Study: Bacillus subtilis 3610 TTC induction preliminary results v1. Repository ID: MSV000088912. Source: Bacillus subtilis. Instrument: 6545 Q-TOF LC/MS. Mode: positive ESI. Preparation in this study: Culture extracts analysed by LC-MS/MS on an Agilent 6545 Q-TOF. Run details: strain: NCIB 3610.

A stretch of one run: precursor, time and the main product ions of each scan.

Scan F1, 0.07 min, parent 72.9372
> [55.9363]=95
> [66.5217]=86
> [72.9386]=100

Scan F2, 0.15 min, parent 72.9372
> [51.4945]=100
> [56.9447]=47
> [63.5164]=99
> [66.2983]=48
> [72.9386]=59

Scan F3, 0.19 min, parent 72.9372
> [50.2311]=77
> [70.2880]=100
> [70.2934]=70

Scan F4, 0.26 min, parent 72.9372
> [52.5343]=59
> [72.9380]=100

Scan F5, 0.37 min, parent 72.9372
> [55.0167]=87
> [61.8944]=86
> [63.6310]=90
> [64.1920]=100
> [65.0550]=88
> [68.5805]=80

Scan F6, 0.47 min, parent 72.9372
> [52.3026]=34
> [58.4119]=28
> [60.3422]=31
> [63.7688]=26
> [64.7711]=35
> [72.9368]=100

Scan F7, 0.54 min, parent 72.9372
> [60.9862]=39
> [61.0069]=55
> [72.9373]=100

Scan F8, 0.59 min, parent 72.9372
> [58.3300]=100

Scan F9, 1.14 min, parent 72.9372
> [55.9345]=100
> [55.9496]=15
> [55.9603]=5
> [55.9683]=5
> [55.9756]=4
> [56.7111]=5
> [56.7173]=3
> [63.8141]=8
> [63.8233]=13
> [63.8330]=5
> [63.9707]=5
> [63.9761]=3
> [71.2925]=7

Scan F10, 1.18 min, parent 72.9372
> [52.2315]=8
> [54.4853]=12
> [55.0556]=100
> [55.0620]=43
> [55.0702]=21
> [55.0791]=9
> [55.1486]=15
> [55.9674]=10
> [56.0489]=20
> [56.0536]=19
> [57.3773]=12

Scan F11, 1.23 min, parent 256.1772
> [67.8794]=34
> [67.8875]=29
> [67.8944]=16
> [67.9036]=9
> [75.9074]=62
> [75.9233]=22
> [75.9366]=10
> [112.9673]=18
> [148.1184]=62
> [148.1307]=28
> [148.1406]=11
> [197.1307]=100
> [197.1477]=26
> [197.1578]=11

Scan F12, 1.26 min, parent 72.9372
> [52.2045]=62
> [66.5290]=100

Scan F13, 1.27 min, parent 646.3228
> [104.1194]=14
> [104.1361]=13
> [104.1412]=8
> [114.9018]=8
> [125.0188]=30
> [125.0263]=16
> [134.9904]=11
> [211.1064]=30
> [437.8268]=7
> [437.8404]=6
> [509.4880]=9
> [619.7430]=13
> [621.8770]=13
> [646.3207]=100

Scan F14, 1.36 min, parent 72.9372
> [53.7231]=77
> [54.5724]=100
> [56.0820]=97
> [67.5909]=62

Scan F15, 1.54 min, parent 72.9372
> [50.0906]=44
> [50.0957]=20
> [50.1016]=16
> [50.1064]=15
> [56.4277]=100
> [56.4335]=42
> [56.4432]=25
> [57.0592]=20
> [57.1852]=30
> [57.1911]=23
> [59.5270]=35
> [59.5335]=28

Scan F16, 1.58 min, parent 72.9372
> [54.9191]=45
> [54.9266]=38
> [54.9351]=16
> [56.0513]=100
> [56.0659]=17
> [57.5915]=30
> [57.5968]=10

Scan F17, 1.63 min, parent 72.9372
> [55.5632]=95
> [69.4181]=100

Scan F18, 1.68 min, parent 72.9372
> [50.2589]=87
> [56.2544]=100

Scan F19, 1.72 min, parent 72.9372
> [54.0907]=47
> [54.0978]=67
> [54.1094]=18
> [59.1387]=19
> [59.1501]=12
> [59.1576]=11
> [61.1748]=100
> [61.1855]=26
> [62.6571]=36
> [62.6678]=21
> [65.4832]=27

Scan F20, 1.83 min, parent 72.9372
> [53.3257]=100

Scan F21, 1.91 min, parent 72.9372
> [56.8821]=6
> [67.3025]=32
> [67.3218]=8
> [67.3835]=19
> [70.0647]=100
> [70.0776]=16
> [70.0899]=6
> [72.9371]=14

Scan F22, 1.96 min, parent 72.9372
> [52.7130]=100
> [52.7228]=35
> [53.1753]=33
> [61.6651]=21
> [63.4142]=84
> [63.4208]=55
> [63.4327]=15

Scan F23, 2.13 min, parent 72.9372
> [72.9355]=100

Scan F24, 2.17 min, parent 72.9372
> [50.4295]=50
> [50.4342]=97
> [59.4195]=100
> [59.4252]=50
> [65.4066]=97

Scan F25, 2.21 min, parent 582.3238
> [98.0594]=34
> [98.0787]=7
> [117.1091]=12
> [129.1026]=17
> [195.1149]=14
> [195.1317]=6
> [243.3080]=13
> [314.9336]=9
> [388.2280]=10
> [388.2404]=5
> [438.7433]=10
> [572.9088]=24
> [572.9399]=9
> [582.3257]=100

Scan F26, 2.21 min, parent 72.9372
> [61.6637]=77
> [61.6706]=25
> [64.1200]=91
> [64.1310]=28
> [65.3273]=35
> [65.9316]=95
> [65.9393]=45
> [68.2818]=100
> [68.2888]=27
> [72.9381]=22

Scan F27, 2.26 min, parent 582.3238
> [69.8884]=4
> [90.9466]=27
> [90.9555]=12
> [126.0413]=9
> [129.1016]=24
> [187.0626]=12
> [215.1390]=8
> [343.2265]=21
> [415.8347]=5
> [504.5061]=9
> [504.5196]=4
> [536.3206]=25
> [536.3364]=15
> [582.3218]=100

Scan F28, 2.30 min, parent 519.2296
> [130.0530]=22
> [186.8104]=27
> [197.1285]=69
> [197.1378]=43
> [213.0854]=53
> [213.0979]=27
> [215.1377]=74
> [225.1259]=62
> [243.1351]=53
> [259.0890]=100
> [277.1045]=33
> [326.1580]=61
> [389.9883]=33
> [435.2209]=73

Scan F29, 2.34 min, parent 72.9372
> [57.0591]=89
> [60.4152]=45
> [63.0417]=100

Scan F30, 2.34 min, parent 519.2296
> [74.0047]=22
> [113.0126]=9
> [225.1257]=87
> [225.1571]=13
> [243.1365]=67
> [243.1507]=30
> [259.0971]=8
> [277.0998]=45
> [277.1154]=20
> [284.0171]=18
> [284.0734]=13
> [354.1624]=33
> [354.1830]=14
> [519.2286]=100

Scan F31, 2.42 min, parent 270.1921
> [62.9776]=27
> [73.9452]=55
> [99.9476]=25
> [106.9404]=47
> [106.9927]=43
> [118.9437]=27
> [182.1607]=32
> [209.1929]=27
> [211.1445]=100
> [229.1572]=30
> [242.1882]=32
> [249.2218]=30
> [260.1675]=23

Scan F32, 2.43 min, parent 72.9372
> [66.5143]=100

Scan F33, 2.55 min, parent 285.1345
> [112.8590]=33
> [112.8793]=9
> [114.9588]=21
> [114.9671]=14
> [114.9816]=10
> [115.0494]=100
> [115.0710]=13
> [123.0318]=15
> [125.8319]=39
> [125.8413]=13
> [204.1300]=7
> [230.9564]=8
> [252.2852]=8
> [267.7842]=30

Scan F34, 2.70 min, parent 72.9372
> [51.7023]=100

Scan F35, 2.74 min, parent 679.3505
> [105.0549]=20
> [118.0643]=31
> [144.0800]=20
> [145.0829]=29
> [146.0616]=28
> [400.1838]=18
> [436.2301]=21
> [439.2280]=19
> [469.1240]=21
> [473.4019]=18
> [509.2216]=19
> [626.3112]=22
> [677.6207]=20
> [679.3531]=100

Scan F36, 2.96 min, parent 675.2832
> [72.9371]=23
> [73.9460]=46
> [224.1298]=23
> [284.0670]=24
> [286.1756]=23
> [332.1459]=100
> [336.3358]=21
> [356.0912]=24
> [451.2224]=20
> [499.2829]=27
> [554.2869]=30
> [621.3297]=20
> [656.2380]=20
> [675.2844]=38

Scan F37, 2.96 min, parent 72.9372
> [55.9140]=7
> [59.9459]=6
> [62.4133]=6
> [62.5186]=6
> [70.0640]=100
> [70.0798]=20
> [70.0876]=9
> [70.0958]=7

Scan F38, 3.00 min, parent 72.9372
> [71.9299]=73
> [72.9372]=100

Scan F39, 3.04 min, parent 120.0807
> [103.0545]=100
> [120.0792]=72

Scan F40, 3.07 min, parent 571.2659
> [135.1160]=9
> [218.0959]=11
> [307.1598]=10
> [308.3669]=12
> [376.1732]=10
> [412.2043]=14
> [473.3966]=16
> [477.7340]=10
> [489.5384]=11
> [492.2485]=14
> [514.1927]=11
> [530.7535]=10
> [558.2927]=18
> [571.2648]=100

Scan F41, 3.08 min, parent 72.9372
> [50.6868]=65
> [56.8135]=63
> [59.7472]=58
> [65.2994]=67
> [65.3072]=100
> [68.9393]=75

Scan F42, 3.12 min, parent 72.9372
> [52.9811]=100
> [61.1395]=99

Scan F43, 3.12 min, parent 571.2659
> [91.0555]=70
> [91.0664]=19
> [131.9005]=30
> [177.1097]=25
> [208.0580]=63
> [245.3087]=19
> [256.8225]=26
> [359.3441]=26
> [367.1654]=81
> [375.0107]=24
> [473.2991]=96
> [473.3136]=46
> [477.5599]=22
> [571.2626]=100

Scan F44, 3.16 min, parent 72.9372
> [71.0651]=100

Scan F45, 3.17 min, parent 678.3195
> [51.0531]=5
> [164.1397]=8
> [199.1401]=12
> [291.0748]=7
> [422.8010]=8
> [468.2545]=18
> [468.2717]=9
> [506.1525]=22
> [506.1670]=11
> [506.1965]=6
> [514.2393]=57
> [514.2828]=5
> [554.5494]=5
> [678.3124]=100

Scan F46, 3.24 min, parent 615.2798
> [109.1008]=37
> [115.0549]=41
> [161.1306]=33
> [229.1541]=43
> [261.1261]=34
> [293.1704]=54
> [366.1827]=41
> [392.1321]=33
> [432.6799]=32
> [456.2492]=35
> [466.1835]=54
> [496.7725]=41
> [571.3134]=39
> [615.2795]=100

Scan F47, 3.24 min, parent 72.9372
> [61.8978]=55
> [61.9057]=36
> [61.9133]=77
> [61.9239]=28
> [69.9084]=100
> [69.9127]=71
> [69.9217]=28
> [69.9401]=28
> [70.4613]=53
> [70.4674]=31

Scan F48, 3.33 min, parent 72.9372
> [55.0545]=100
> [55.0762]=9
> [55.0833]=7

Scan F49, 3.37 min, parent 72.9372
> [54.0329]=31
> [57.0584]=100
> [57.0684]=21
> [57.0722]=18
> [61.5747]=58
> [64.7910]=24

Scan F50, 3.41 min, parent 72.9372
> [51.7595]=100

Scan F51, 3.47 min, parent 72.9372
> [57.2888]=100

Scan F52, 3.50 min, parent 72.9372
> [56.0502]=100
> [64.0239]=94

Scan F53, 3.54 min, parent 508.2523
> [75.9456]=28
> [116.0723]=34
> [237.1290]=32
> [245.1547]=29
> [295.3023]=32
> [301.1862]=32
> [399.2256]=28
> [419.7189]=40
> [442.8795]=26
> [473.3972]=30
> [497.2733]=66
> [499.7598]=27
> [503.3770]=29
> [508.2533]=100

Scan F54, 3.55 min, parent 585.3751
> [123.1186]=18
> [184.1709]=30
> [230.1152]=23
> [230.9440]=13
> [457.1084]=12
> [457.1235]=7
> [519.2495]=24
> [519.2784]=7
> [549.1533]=20
> [549.1695]=12
> [567.3023]=8
> [568.1860]=18
> [568.2022]=11
> [585.3731]=100

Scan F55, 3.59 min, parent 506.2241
> [159.8409]=19
> [159.8560]=8
> [198.0962]=26
> [199.1051]=44
> [199.1196]=14
> [199.1316]=8
> [213.0867]=26
> [214.1891]=18
> [214.2063]=8
> [215.1399]=100
> [215.1633]=11
> [215.1757]=9
> [342.1355]=8
> [461.2094]=10

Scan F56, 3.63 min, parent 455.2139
> [51.0206]=24
> [139.9505]=39
> [139.9641]=15
> [155.1481]=26
> [155.1587]=13
> [166.0340]=22
> [215.1382]=100
> [215.1509]=17
> [223.9462]=16
> [263.9777]=20
> [385.2512]=15
> [405.2259]=20
> [409.7104]=31
> [410.8229]=31

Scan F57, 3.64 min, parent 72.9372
> [58.4978]=97
> [58.5093]=26
> [64.7374]=68
> [68.1236]=100

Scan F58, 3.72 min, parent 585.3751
> [121.0520]=9
> [156.1380]=9
> [165.0930]=9
> [213.0896]=10
> [224.1290]=9
> [300.1195]=8
> [375.2201]=9
> [407.2067]=10
> [449.3887]=10
> [482.2713]=10
> [524.3094]=17
> [552.2684]=8
> [576.2982]=11
> [585.3719]=100

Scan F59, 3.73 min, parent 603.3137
> [82.0495]=19
> [200.7945]=14
> [203.7963]=13
> [340.1320]=21
> [393.3437]=14
> [530.2664]=20
> [572.2264]=27
> [578.2844]=45
> [585.3744]=100
> [585.4083]=21
> [585.4264]=14
> [586.3703]=21
> [603.3076]=53
> [603.3226]=46

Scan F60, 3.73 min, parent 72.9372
> [57.0597]=47
> [57.0678]=18
> [57.0772]=7
> [59.8412]=71
> [59.8557]=11
> [60.9865]=100
> [60.9965]=29
> [61.0028]=15
> [62.8161]=34
> [62.8227]=20
> [68.8162]=33
